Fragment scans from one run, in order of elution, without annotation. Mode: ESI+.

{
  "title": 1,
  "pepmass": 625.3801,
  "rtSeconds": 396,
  "mz_array": [622.0270, 623.0312, 540.0057, 477.9861, 541.0078, 393.9698, 475.9911, 338.3407, 558.0122, 455.9849, 478.9854, 275.2025, 559.0254, 349.1986, 413.9741, 289.9403, 239.1778, 215.1786, 331.9508, 161.1318, 181.0824, 243.2104, 415.9791, 623.4158, 145.1003, 177.1641, 205.1244, 349.1633, 223.0997, 623.3469],
  "intensity_array": [999, 266, 106, 51, 42, 35, 34, 28, 20, 19, 18, 18, 15, 15, 14, 14, 14, 14, 13, 13, 13, 12, 12, 12, 11, 11, 11, 10, 10, 10]
}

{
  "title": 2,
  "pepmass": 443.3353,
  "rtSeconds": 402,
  "mz_array": [443.3348, 195.0988, 255.1194, 441.2909],
  "intensity_array": [999, 40, 40, 31]
}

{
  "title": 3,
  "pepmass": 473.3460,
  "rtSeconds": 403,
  "mz_array": [473.3446, 471.3366, 237.1104, 471.2842, 149.0961],
  "intensity_array": [999, 96, 61, 58, 54]
}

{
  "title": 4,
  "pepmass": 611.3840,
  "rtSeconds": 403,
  "mz_array": [443.3138, 335.2210, 193.0822, 457.3241, 609.4574, 315.1920, 458.3321, 577.4246, 291.1966, 273.1862, 293.1383, 277.2153, 609.3613, 275.1989, 293.1738, 295.1471, 245.1891, 255.1738, 471.3350, 149.1297, 309.1277, 209.0787, 262.2175, 329.1577, 325.1218, 181.0802, 251.1295, 608.4503, 336.2280, 177.1263, 299.1955, 335.1778, 193.1204],
  "intensity_array": [999, 890, 730, 698, 698, 618, 549, 538, 523, 501, 498, 487, 465, 443, 440, 432, 396, 392, 370, 367, 363, 349, 349, 349, 327, 323, 316, 309, 305, 291, 287, 283, 276]
}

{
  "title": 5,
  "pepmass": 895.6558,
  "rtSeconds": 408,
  "mz_array": [277.2160, 579.4395, 859.6829, 580.4400, 860.6837, 278.2204, 299.1981, 895.6540, 263.2365, 317.2070, 249.2207, 303.2302, 259.2065, 539.4102, 581.4435, 207.1367, 241.1943, 861.7006, 557.4591, 161.1317, 540.4172, 279.2321, 295.2281, 175.1492, 147.1147, 173.1205, 231.2104, 300.2009, 264.2422, 615.4237, 597.4482, 181.1216, 245.2256, 179.1401, 189.1272, 261.2234],
  "intensity_array": [999, 528, 400, 234, 224, 206, 154, 139, 137, 135, 127, 100, 96, 94, 72, 65, 56, 55, 53, 51, 50, 48, 47, 46, 44, 43, 41, 40, 39, 33, 32, 32, 31, 29, 29, 27]
}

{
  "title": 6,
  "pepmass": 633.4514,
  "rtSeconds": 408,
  "mz_array": [633.4534, 355.2249, 357.2412, 631.4474, 630.5524, 277.2188, 597.4548, 631.5455, 630.4713, 542.3892, 275.2049, 181.0803, 315.1904, 293.1363, 163.1481, 630.5123, 329.1516, 165.0897, 223.0924, 356.2261, 571.5062, 631.3492],
  "intensity_array": [999, 172, 140, 133, 104, 96, 93, 93, 80, 79, 74, 66, 65, 62, 62, 58, 56, 52, 50, 46, 45, 44]
}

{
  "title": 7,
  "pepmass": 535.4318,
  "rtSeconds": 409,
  "mz_array": [535.4307, 532.3917, 533.3923, 181.0827, 533.3422, 333.1989, 179.1062, 493.3911, 149.1310, 251.1263, 193.0849, 219.2088, 293.1328, 209.0770, 295.1547],
  "intensity_array": [999, 159, 135, 65, 52, 38, 36, 33, 33, 33, 32, 32, 30, 30, 28]
}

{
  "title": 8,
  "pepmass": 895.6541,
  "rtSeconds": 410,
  "mz_array": [277.2154, 579.4377, 859.6823, 895.6585, 860.6805, 278.2176, 263.2356, 580.4390, 317.2070, 249.2207, 299.1994, 259.2051, 303.2305, 539.4125, 295.2263, 581.4404, 207.1394, 161.1322, 861.6887, 540.4056, 279.2320, 163.1444, 837.7037, 241.1933, 155.1047, 558.4584, 175.1479, 177.1651, 557.4553, 231.2098, 181.1229, 615.4144, 616.4201, 179.1435, 615.3826, 250.2247],
  "intensity_array": [999, 563, 299, 236, 222, 208, 195, 187, 171, 129, 124, 113, 94, 88, 84, 77, 75, 75, 62, 61, 60, 51, 47, 46, 46, 46, 41, 40, 39, 38, 34, 33, 32, 31, 30, 29]
}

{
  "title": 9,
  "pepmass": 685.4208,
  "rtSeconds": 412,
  "mz_array": [649.4444, 685.4238, 650.4466, 371.2190, 307.1915, 289.1798, 349.2367, 651.4529, 329.1700, 607.3976, 372.2233, 173.0942, 195.0981, 271.1667, 191.1070, 209.1169, 237.1067, 521.3623, 159.0781, 181.0831, 261.1858, 243.1717, 350.2413, 149.0946, 179.1089, 281.1327, 683.5317, 331.2253, 290.1823, 369.1875, 608.4153, 235.1399, 205.1223, 161.0918, 211.1353, 177.0898],
  "intensity_array": [999, 769, 388, 343, 198, 191, 126, 95, 87, 83, 62, 57, 57, 50, 48, 47, 43, 41, 38, 38, 37, 36, 35, 35, 34, 33, 32, 32, 31, 31, 30, 28, 28, 27, 27, 27]
}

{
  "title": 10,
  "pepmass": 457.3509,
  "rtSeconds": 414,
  "mz_array": [457.3495, 209.0789, 197.0768, 181.0834, 311.1430],
  "intensity_array": [999, 63, 42, 41, 41]
}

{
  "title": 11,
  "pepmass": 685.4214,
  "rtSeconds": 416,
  "mz_array": [685.4219, 649.4465, 371.2200, 650.4504, 651.4573, 372.2219, 373.2360, 349.2362, 289.1819, 647.4615, 683.4498, 329.1705, 307.1897, 322.3128, 607.4073, 652.4558, 253.1019, 648.4666, 273.1831, 350.2393, 271.1686, 325.1624, 369.2418, 374.2424, 221.1175, 193.0803, 161.0917, 257.1867, 169.0894, 215.1790, 608.3943, 243.1804, 147.1147, 196.0649, 305.2076, 323.1513],
  "intensity_array": [999, 844, 499, 396, 152, 152, 144, 117, 113, 86, 70, 66, 59, 58, 55, 52, 50, 48, 45, 43, 42, 40, 39, 39, 36, 35, 35, 35, 34, 33, 33, 33, 32, 31, 31, 31]
}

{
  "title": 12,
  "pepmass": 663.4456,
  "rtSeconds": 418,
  "mz_array": [661.5057, 277.2153, 661.3307, 263.2365, 661.4495, 289.1766, 275.1995, 209.0753, 295.1505, 325.1679, 329.1620, 171.1159, 149.0927, 395.2485, 257.1899, 660.5011, 339.1733, 177.1223, 631.4692, 527.3685, 181.0860, 291.1178, 235.1268],
  "intensity_array": [999, 648, 551, 482, 471, 463, 459, 440, 424, 420, 409, 401, 393, 389, 366, 355, 351, 343, 332, 305, 297, 297, 293]
}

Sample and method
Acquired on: maXis
Material: synthetic acyl ester mixture with fatty acid C18:3
Run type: standard
Method: LC-MS/MS, maXis Q-ToF, positive mode
Project: Synthetic mixtures of acyl esters
Keywords: acyl esters, lipid
